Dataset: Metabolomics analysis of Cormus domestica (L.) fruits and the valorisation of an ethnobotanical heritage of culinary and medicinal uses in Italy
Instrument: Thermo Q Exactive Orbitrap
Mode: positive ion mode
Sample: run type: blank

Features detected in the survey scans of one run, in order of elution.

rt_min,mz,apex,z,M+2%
10.69,436.3990,6.1e5,-,-
10.69,378.2213,5.1e5,-,-
10.69,354.2691,4.1e5,-,-
10.69,89.0595,2.5e5,-,-
10.70,396.2707,5.1e5,-,-
10.70,303.2311,4.3e5,-,-
10.70,361.2707,4.3e5,-,-
10.70,116.9899,3.8e5,-,-
10.70,479.3936,2.9e5,-,-
10.70,169.1222,2.8e5,-,-
10.70,162.9914,1.2e6,-,-
10.70,392.3728,4.2e5,-,-
10.70,435.3675,4.0e5,-,-
10.70,306.8713,3.3e5,-,-
10.70,100.9582,2.6e5,-,-
10.71,363.2864,4.1e5,-,-
10.71,340.3933,3.9e5,-,-
10.71,156.9539,3.5e5,-,-
10.71,291.2292,2.7e5,-,-
10.72,149.0181,5.2e5,-,-
10.72,438.5027,4.1e5,-,-
10.72,400.3049,2.1e6,-,-
10.72,161.0958,1.4e6,-,-
10.72,265.1795,1.1e6,-,-
10.72,159.1165,5.7e5,-,-
10.72,273.1457,5.4e5,-,-
10.72,177.0910,5.3e5,-,-
10.72,320.2349,4.9e5,-,-
10.72,175.1114,3.0e5,-,-
10.72,151.0752,2.7e5,-,-
10.73,141.0908,4.2e5,-,-
10.74,141.9584,1.1e6,-,-
10.74,167.0674,3.7e5,-,-
10.74,239.1486,2.7e5,-,-
10.74,347.2553,1.9e6,1,-
10.74,162.9914,1.1e6,-,-
10.74,293.2471,7.5e5,-,-
10.74,449.3720,5.5e5,-,-
10.74,451.3027,3.8e5,-,-
10.74,427.3891,3.6e5,-,-
10.75,152.0456,2.9e5,-,-
10.75,309.2762,2.7e5,-,-
10.76,415.2363,5.9e5,-,-
10.76,348.3103,3.7e5,-,-
10.76,149.0022,2.6e5,-,-
10.76,204.9690,2.6e5,-,-
10.76,379.2814,2.3e6,-,-
10.76,369.2398,6.7e5,-,-
10.76,331.2840,4.6e5,-,-
10.76,421.2534,4.4e5,-,-
10.77,149.0060,6.8e5,-,-
10.77,135.9924,3.1e5,-,-
10.77,123.1165,2.7e5,-,-
10.77,284.2856,3.3e5,-,-
10.77,100.0755,2.8e5,-,-
10.78,149.0065,6.7e5,-,-
10.78,187.0574,2.5e5,-,-
10.78,363.2507,4.4e5,-,-
10.78,202.1799,2.7e5,-,-
10.79,171.0624,3.8e5,-,-
10.79,149.0342,3.1e5,-,-
10.79,137.0594,3.0e5,-,-
10.79,114.0548,2.8e5,-,-
10.79,113.0595,2.8e5,-,-
10.79,451.3389,3.5e5,-,-
10.79,135.9996,2.7e5,-,-
10.79,133.0023,2.6e5,-,-
10.80,384.3104,2.1e6,1,-
10.80,325.2111,1.2e6,-,-
10.80,400.3050,7.3e5,-,-
10.80,319.1946,7.3e5,-,-
10.80,365.2001,4.4e5,-,-
10.80,343.1607,3.8e5,-,-
10.80,393.1980,3.6e5,-,-
10.80,303.2294,3.0e5,-,-
10.80,113.0707,2.7e5,-,-
10.80,265.1796,1.1e6,-,-
10.80,135.0802,9.5e5,-,-
10.80,159.1166,7.5e5,-,-
10.80,149.0058,6.8e5,-,-
10.80,273.1457,3.6e5,-,-
10.80,160.1244,3.5e5,-,-
10.80,185.0779,2.8e5,-,-
10.80,207.0015,2.7e5,-,-
10.81,191.0312,3.4e5,-,-
10.81,267.1563,3.3e5,-,-
10.81,149.0070,6.6e5,-,-
10.81,309.2760,3.6e5,-,-
10.81,225.1455,2.7e5,-,-
10.81,289.1771,2.7e5,-,-
10.81,546.4051,2.6e5,-,-
10.82,395.2553,7.3e5,-,-
10.82,447.2688,6.7e5,-,-
10.82,441.2520,5.9e5,-,-
10.82,265.2523,3.7e5,-,-
10.82,155.1063,3.7e5,-,-
10.82,165.9877,3.4e5,-,-
10.83,149.0229,1.3e6,-,-
10.83,337.2709,1.2e6,-,-
10.83,357.2995,8.1e5,-,-
10.83,374.3261,6.7e5,-,-
10.83,111.0204,3.8e5,-,-
10.83,339.2882,3.0e5,-,-
10.83,370.3013,4.8e5,-,-
10.83,367.2451,2.8e5,-,-
10.83,129.9593,2.8e5,-,-
10.83,245.0503,2.6e5,-,-
10.84,315.1776,2.5e5,-,-
10.84,424.2820,4.3e5,-,-
10.85,250.1774,1.3e6,-,-
10.85,116.9902,4.4e5,-,-
10.85,363.2865,4.0e5,-,-
10.85,155.1062,3.8e5,-,-
10.85,425.2866,3.4e5,-,-
10.85,149.9717,3.2e5,-,-
10.85,526.4307,2.5e5,-,-
10.86,162.9914,1.1e6,-,-
10.86,140.9955,2.7e5,-,-
10.86,313.9563,2.6e5,-,-
10.87,152.9690,3.2e5,-,-
10.87,384.3465,2.6e5,-,-
10.88,377.2115,1.2e6,-,-
10.88,149.0228,1.1e6,-,-
10.88,259.0937,3.2e5,-,-
10.88,127.0387,3.1e5,-,-
10.88,131.9951,2.7e5,-,-
10.88,406.3285,1.8e6,1,-
10.88,517.3702,3.2e5,-,-
10.89,305.2449,9.3e5,-,-
10.89,411.2500,8.2e5,-,-
10.89,142.0837,2.5e5,-,-
10.90,317.2447,3.3e5,-,-
10.90,94.0650,2.8e5,-,-
10.90,331.2245,2.7e5,-,-
10.90,263.2366,2.7e5,-,-
10.91,149.0061,7.6e5,-,-
10.91,349.2709,6.9e5,-,-
10.91,182.0413,3.5e5,-,-
10.91,152.0083,2.6e5,-,-
10.91,408.3079,1.9e6,1,-
10.91,228.1955,1.2e6,-,-
10.91,250.1774,6.0e5,-,-
10.91,339.2867,3.7e5,-,-
10.91,167.1069,3.1e5,-,-
10.91,172.0939,2.7e5,-,-
10.92,406.2524,1.2e6,1,-
10.92,139.9877,3.5e5,-,-
10.92,309.2408,2.6e5,-,-
10.92,480.5495,5.9e5,-,-
10.92,193.0830,3.6e5,-,-
10.92,465.3548,3.1e5,-,-
10.92,418.8794,2.8e5,-,-
10.92,185.0779,2.5e5,-,-
10.93,162.9914,1.0e6,-,-
10.93,315.2292,4.7e5,-,-
10.93,150.0083,3.1e5,-,-
10.93,155.1539,3.0e5,-,-
10.93,270.2788,2.9e5,-,-
10.93,262.9158,2.9e5,-,-
10.93,104.1068,2.8e5,-,-
10.93,151.1115,2.6e5,-,-
10.93,317.1144,3.6e5,-,-
10.93,268.2632,3.3e5,-,-
10.93,293.2469,3.0e5,-,-
10.93,379.2451,2.7e5,-,-
10.93,186.1178,2.5e5,-,-
10.94,365.3020,3.0e5,-,-
10.94,127.0752,2.9e5,-,-
10.94,131.0013,2.6e5,-,-
10.95,155.1064,3.8e5,-,-
10.96,429.2760,1.4e6,-,-
10.96,107.0490,4.3e5,-,-
10.96,409.3502,3.9e5,-,-
10.96,437.3815,3.9e5,-,-
10.96,157.0467,3.7e5,-,-
10.96,267.1199,3.4e5,-,-
10.96,625.5871,1.2e6,1,-
10.96,327.2204,1.2e6,-,-
10.96,481.3494,4.0e5,-,-
10.96,363.2865,3.1e5,-,-
10.96,202.9458,3.0e5,-,-
10.96,352.8970,2.6e5,-,-
10.96,383.2135,2.5e5,-,-
10.97,341.2003,5.6e5,-,-
10.97,151.0813,3.4e5,-,-
10.97,86.0599,2.8e5,-,-
10.97,169.0828,3.1e5,-,-
10.98,436.3780,1.0e6,-,-
10.98,391.3182,3.7e5,-,-
10.98,253.1043,3.2e5,-,-
10.98,106.9636,2.5e5,-,-
10.98,408.3467,1.2e6,-,-
10.98,430.2794,4.5e5,-,-
10.98,521.3805,3.8e5,-,-
10.98,448.8623,3.6e5,-,-
10.98,216.9992,2.9e5,-,-
10.98,389.3027,2.8e5,-,-
10.98,813.6936,2.5e5,-,-
10.99,279.1945,3.3e5,-,-
10.99,538.5917,2.8e5,-,-
10.99,165.9877,2.8e5,-,-
10.99,129.0907,2.6e5,-,-
11.00,284.2945,2.0e6,1,-
11.00,162.9915,1.0e6,-,-
11.00,332.2921,5.3e5,-,-
11.00,310.3101,4.5e5,-,-
11.00,570.3841,4.2e5,-,-
11.00,634.8753,4.1e5,-,-
11.00,269.1356,3.6e5,-,-
11.00,255.1199,3.4e5,-,-
11.00,133.0023,3.3e5,-,-
11.00,211.1297,3.1e5,-,-
11.00,202.1799,2.8e5,-,-
11.00,367.2451,2.6e5,-,-
11.00,424.3026,9.0e5,-,-
11.00,201.0729,3.9e5,-,-
11.00,449.3595,3.8e5,-,-
11.00,169.0465,3.8e5,-,-
11.00,295.1514,2.7e5,-,-
11.01,153.0519,3.3e5,-,-
11.01,240.9023,2.7e5,-,-
11.01,158.0962,2.6e5,-,-
11.01,381.2973,1.4e6,-,-
11.01,321.2099,9.2e5,-,-
11.02,353.2360,1.9e6,1,-
11.02,367.2153,1.5e6,-,-
11.02,395.2140,8.3e5,-,-
11.02,389.1968,8.2e5,-,-
11.02,327.2269,5.9e5,-,-
11.02,369.2849,4.7e5,-,-
11.02,457.1840,4.1e5,-,-
11.02,196.0136,3.2e5,-,-
11.02,271.1511,2.7e5,-,-
11.02,331.2162,3.8e5,-,-
11.02,135.9997,2.6e5,-,-
11.03,508.5808,2.1e6,1,-
11.03,103.3152,1.6e6,-,-
11.03,549.2403,1.5e6,-,-
11.03,819.5160,1.5e6,1,-
11.03,89.2798,1.4e6,-,-
11.03,89.2816,1.2e6,-,-
11.03,491.2087,9.5e5,-,-
11.03,520.5807,8.1e5,-,-
11.03,691.4172,8.0e5,-,-
11.03,261.1481,7.9e5,-,-
11.03,89.3913,6.9e5,-,-
11.03,478.3527,5.3e5,-,-
11.03,495.2040,4.7e5,-,-
11.03,507.2623,1.9e6,1,-
11.03,499.2023,1.7e6,1,51
11.03,113.1322,1.6e6,-,-
11.03,491.2845,1.6e6,1,-
11.03,478.3883,1.4e6,1,-
11.03,493.2094,1.3e6,-,-
11.03,410.2577,1.2e6,2,-
11.03,798.5867,1.2e6,1,-
11.03,71.0855,1.2e6,-,-
11.03,459.2579,1.1e6,-,-
11.03,520.4353,1.1e6,-,-
11.03,543.2238,1.0e6,-,-
11.03,466.3518,1.0e6,-,-
11.03,492.4040,5.5e5,-,-
11.03,525.2354,5.3e5,-,-
11.03,97.8197,4.8e5,-,-
11.03,471.2242,4.1e5,-,-
11.04,503.1986,7.1e5,-,-
11.04,799.5467,5.9e5,-,-
11.04,83.0102,4.3e5,-,-
11.04,270.2788,4.2e5,-,-
11.04,132.1017,3.5e5,-,-
11.04,178.9103,3.1e5,-,-
11.04,400.2722,1.5e6,2,-
11.04,479.2339,1.3e6,-,-
11.04,390.2888,1.2e6,-,-
11.04,87.0612,1.2e6,-,-
11.04,87.0628,9.6e5,-,-
11.04,87.1743,4.9e5,-,-
11.04,146.0810,2.8e5,-,-
11.05,402.3576,2.3e6,-,-
11.05,143.0701,1.8e6,-,-
11.05,129.0546,1.8e6,-,-
11.05,147.0647,1.7e6,-,-
11.05,98.3231,1.4e6,-,-
11.05,101.0595,1.3e6,-,-
11.05,439.2896,1.3e6,1,-
11.05,273.2057,1.1e6,-,-
11.05,444.4043,1.0e6,-,-
11.05,473.2403,9.8e5,-,-
11.05,175.0962,9.7e5,-,-
11.05,471.2397,9.7e5,-,-
11.05,529.2715,8.7e5,-,-
11.05,71.0844,8.7e5,-,-
11.05,487.2931,8.4e5,-,-
11.05,84.8425,8.4e5,-,-
11.05,84.8441,7.8e5,-,-
11.05,471.3163,6.7e5,-,-
11.05,778.6184,5.3e5,-,-
11.05,111.0439,5.1e5,-,-
11.05,446.3837,4.9e5,-,-
11.05,408.9186,3.2e5,-,-
11.05,241.1794,3.9e5,-,-
11.06,671.4487,5.3e5,-,-
11.06,298.1997,3.0e5,-,-
11.06,640.5869,9.9e5,1,-
11.07,443.2672,6.0e5,-,-
11.07,359.3149,5.0e5,-,-
11.07,111.0802,2.9e5,-,-
11.08,546.4871,6.4e5,-,-
11.08,427.3180,4.9e5,-,-
11.08,349.2344,3.4e5,-,-
11.08,185.0779,3.0e5,-,-
11.08,235.0849,2.6e5,-,-
11.09,149.0182,5.6e5,-,-
11.09,167.1068,2.8e5,-,-
11.09,338.3413,1.7e6,1,-
11.09,360.3232,1.0e6,-,-
11.09,242.9252,3.1e5,-,-
11.09,382.8720,2.6e5,-,-
11.10,481.2835,6.6e5,-,-
11.10,338.2318,3.0e5,-,-
11.10,113.0595,2.7e5,-,-
11.10,127.0751,2.7e5,-,-
11.11,487.2450,1.2e6,1,-
11.11,539.2584,1.1e6,-,-
11.11,861.5478,1.1e6,1,-
11.11,841.5791,1.1e6,1,-
11.11,494.3469,8.1e5,-,-
11.11,508.3627,6.8e5,-,-
11.11,207.0281,4.9e5,-,-
11.11,239.0547,4.7e5,-,-
11.11,533.2414,4.1e5,-,-
11.11,153.0700,3.4e5,-,-
11.11,407.3127,3.2e5,-,-
11.11,338.2837,1.1e6,-,-
11.11,160.0453,3.9e5,-,-
11.11,358.3075,2.8e5,-,-
11.12,193.9956,4.1e5,-,-
11.12,317.2449,7.4e5,-,-
11.12,391.3172,3.6e5,-,-
11.12,262.9921,2.9e5,-,-
11.12,129.9593,2.8e5,-,-
11.12,269.1721,2.7e5,-,-
11.13,548.6122,7.8e5,1,-
11.13,140.0680,5.9e5,-,-
11.13,138.0548,3.8e5,-,-
11.13,187.1326,3.4e5,-,-
11.13,149.0342,2.9e5,-,-
11.13,111.0803,2.8e5,-,-
11.13,312.3257,4.6e5,-,-
11.13,159.0156,3.9e5,-,-
11.13,325.2712,3.4e5,-,-
11.14,165.9877,3.2e5,-,-
11.14,193.1308,3.1e5,-,-
11.14,162.9497,2.7e5,-,-
11.14,536.6121,2.0e6,1,-
11.14,141.9583,1.1e6,-,-
11.14,171.0736,3.1e5,-,-
11.15,149.0069,8.1e5,-,-
11.15,519.3648,6.6e5,-,-
11.15,397.3285,5.7e5,-,-
11.15,353.3024,4.3e5,-,-
11.15,225.1454,3.0e5,-,-
11.15,493.3861,4.7e5,-,-
11.15,427.2809,3.7e5,-,-
11.15,351.2500,3.5e5,-,-
11.15,517.3700,2.7e5,-,-
11.15,120.9589,2.6e5,-,-
11.16,551.3911,3.5e5,-,-
11.16,86.0598,3.4e5,-,-
11.16,241.1043,2.7e5,-,-
11.16,405.2430,5.4e5,-,-
11.16,144.1380,3.5e5,-,-
11.16,143.1064,3.3e5,-,-
11.16,204.1414,3.0e5,-,-
11.16,202.1798,2.7e5,-,-
11.16,295.1512,2.7e5,-,-
11.17,537.3757,5.9e5,-,-
11.17,199.1689,3.3e5,-,-
11.17,158.0962,3.0e5,-,-
11.17,131.0013,2.7e5,-,-
11.17,638.6071,2.7e5,-,-
11.17,362.2404,2.6e5,-,-
11.17,668.6178,1.0e6,1,-
11.17,110.0598,2.7e5,-,-
11.17,332.0033,2.6e5,-,-
11.17,230.9660,2.5e5,-,-
11.18,267.1563,4.4e5,-,-
11.18,315.1775,3.3e5,-,-
11.18,321.2396,3.2e5,-,-
11.18,241.0290,2.6e5,-,-
11.19,383.3990,6.5e5,-,-
11.19,74.0680,4.1e5,-,-
11.19,100.0755,3.1e5,-,-
11.19,245.1281,3.0e5,-,-
11.20,539.3912,5.4e5,-,-
11.20,160.0453,4.3e5,-,-
11.20,193.9955,3.1e5,-,-
11.20,379.2449,2.7e5,-,-
11.20,770.8498,3.5e5,-,-
11.20,262.9158,2.9e5,-,-
